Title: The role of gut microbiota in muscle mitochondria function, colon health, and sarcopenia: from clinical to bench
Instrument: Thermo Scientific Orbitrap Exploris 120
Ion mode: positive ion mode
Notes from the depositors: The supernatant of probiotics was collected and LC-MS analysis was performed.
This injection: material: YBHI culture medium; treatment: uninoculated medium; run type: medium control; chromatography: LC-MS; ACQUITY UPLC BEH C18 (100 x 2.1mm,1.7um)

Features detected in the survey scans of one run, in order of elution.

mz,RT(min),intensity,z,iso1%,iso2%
498.3,4.92,4.3e5,-,-,-
370.2,4.92,3.6e5,-,-,-
372.2,4.92,2.4e5,-,-,-
222.7,4.94,1.2e6,-,-,-
285.7,4.94,4.6e5,-,-,-
302.2,4.94,4.4e5,-,-,-
478.3,4.94,3.9e5,-,-,-
307.2,4.94,2.6e5,-,-,-
416.3,4.95,1.8e6,1,21,-
321.2,4.95,6.7e5,-,-,-
209.2,4.95,2.9e5,-,-,-
341.7,4.95,2.6e5,-,-,-
303.7,4.95,2.4e5,-,-,-
208.7,4.96,1.3e6,-,-,-
388.3,4.96,9.6e5,1,25,-
332.2,4.96,3.8e5,-,-,-
228.6,4.96,2.7e5,-,-,-
278.7,4.97,8.9e5,-,-,-
331.2,4.97,3.0e5,-,-,-
327.2,4.97,2.9e5,-,-,-
251.2,4.98,2.5e6,-,-,-
392.7,4.98,4.5e5,-,-,-
457.3,4.98,2.8e5,-,-,-
393.2,4.98,2.8e5,-,-,-
351.7,4.98,2.3e5,-,-,-
243.1,4.99,2.3e6,-,-,-
257.2,4.99,1.2e6,-,-,-
214.6,4.99,1.0e6,-,-,-
473.3,4.99,7.3e5,1,30,-
251.7,4.99,6.4e5,-,-,-
185.1,4.99,6.1e5,-,-,-
128.1,4.99,5.6e5,-,-,-
485.3,4.99,5.3e5,1,30,-
428.3,4.99,5.1e5,-,-,-
126.1,4.99,4.5e5,-,-,-
243.6,4.99,3.9e5,-,-,-
180.1,4.99,2.9e5,-,-,-
537.2,4.99,2.7e5,-,-,-
161.1,5.00,3.4e6,-,-,-
386.2,5.00,1.2e6,1,14,-
256.2,5.00,6.2e5,-,-,-
511.3,5.00,5.7e5,1,30,-
272.2,5.00,4.4e5,-,-,-
257.7,5.00,3.2e5,-,-,-
282.7,5.00,3.0e5,-,-,-
144.1,5.00,2.4e5,-,-,-
414.2,5.02,2.2e6,1,20,-
207.6,5.02,1.8e6,-,-,-
270.7,5.02,9.3e5,-,-,-
341.2,5.02,8.0e5,-,-,-
301.7,5.02,6.2e5,-,-,-
284.7,5.02,3.4e5,-,-,-
199.6,5.02,3.2e5,-,-,-
208.1,5.02,2.8e5,-,-,-
215.6,5.03,1.5e6,-,-,-
187.1,5.03,7.1e5,-,-,-
459.7,5.03,6.2e5,-,-,-
333.2,5.03,4.6e5,1,21,-
304.7,5.03,2.7e5,-,-,-
273.7,5.03,2.3e5,-,-,-
221.6,5.04,1.6e6,-,-,-
402.3,5.04,1.1e6,1,16,-
260.2,5.04,8.0e5,-,-,-
233.6,5.04,4.5e5,-,-,-
387.2,5.04,3.0e5,-,-,-
216.1,5.04,3.0e5,-,-,-
382.7,5.04,2.8e5,-,-,-
523.2,5.04,2.7e5,-,-,-
194.6,5.04,2.2e5,-,-,-
271.7,5.05,3.5e5,-,-,-
298.7,5.05,2.9e5,-,-,-
202.1,5.05,2.8e5,-,-,-
285.2,5.06,6.0e5,-,-,-
369.7,5.06,5.4e5,-,-,-
265.1,5.06,2.9e5,-,-,-
228.2,5.06,2.7e5,-,-,-
179.1,5.07,3.6e6,-,-,-
250.1,5.07,7.1e5,-,-,-
179.6,5.07,5.7e5,-,-,-
193.6,5.07,4.7e5,-,-,-
237.2,5.07,3.7e5,-,-,-
344.2,5.07,3.1e5,-,-,-
343.7,5.08,6.5e5,-,-,-
461.3,5.08,3.7e5,-,-,-
277.7,5.08,3.0e5,-,-,-
279.7,5.08,2.7e5,-,-,-
264.6,5.08,2.7e5,-,-,-
437.3,5.08,2.4e5,-,-,-
201.6,5.09,1.4e6,-,-,-
222.1,5.09,8.3e5,-,-,-
236.1,5.09,7.3e5,-,-,-
244.1,5.09,5.3e5,-,-,-
146.1,5.09,3.6e5,-,-,-
413.2,5.09,3.4e5,-,-,-
188.2,5.09,3.0e5,-,-,-
443.3,5.09,2.5e5,-,-,-
278.7,5.10,4.3e5,-,-,-
343.2,5.12,4.1e5,-,-,-
200.6,5.12,2.6e5,-,-,-
369.2,5.13,2.8e6,1,23,3
337.2,5.13,2.4e6,-,-,-
444.2,5.13,4.6e5,-,-,-
229.1,5.13,3.9e5,-,-,-
465.3,5.13,3.0e5,1,16,-
222.6,5.14,1.5e6,-,-,-
249.2,5.14,7.6e5,-,-,-
74.1,5.14,5.8e5,-,-,-
202.6,5.14,4.2e5,-,-,-
223.1,5.14,3.2e5,-,-,-
362.7,5.14,2.9e5,-,-,-
301.2,5.14,2.8e5,-,-,-
104.1,5.14,2.4e5,-,-,-
329.2,5.15,7.3e5,-,-,-
318.1,5.15,5.9e5,-,-,-
254.2,5.15,2.8e5,-,-,-
302.2,5.16,2.1e6,1,14,4
313.2,5.16,1.7e6,-,-,-
233.1,5.16,1.1e6,-,-,-
313.7,5.16,5.8e5,-,-,-
286.2,5.16,4.7e5,-,-,-
102.1,5.16,4.3e5,-,-,-
216.6,5.16,3.9e5,-,-,-
338.2,5.16,3.3e5,-,-,-
144.6,5.16,3.1e5,-,-,-
262.1,5.16,2.8e5,-,-,-
235.1,5.17,1.2e6,-,-,-
280.1,5.17,6.8e5,-,-,-
157.6,5.17,3.9e5,-,-,-
294.2,5.18,1.4e6,-,-,-
271.7,5.18,5.3e5,-,-,-
328.1,5.21,5.0e5,-,-,-
177.1,5.21,3.6e5,-,-,-
187.6,5.21,2.4e5,-,-,-
214.0,5.22,6.1e5,-,-,-
234.1,5.22,3.8e5,-,-,-
276.1,5.23,5.7e5,-,-,-
156.1,5.24,1.4e6,-,-,-
74.1,5.24,4.9e5,-,-,-
182.1,5.25,2.4e5,-,-,-
147.1,5.44,8.4e5,-,-,-
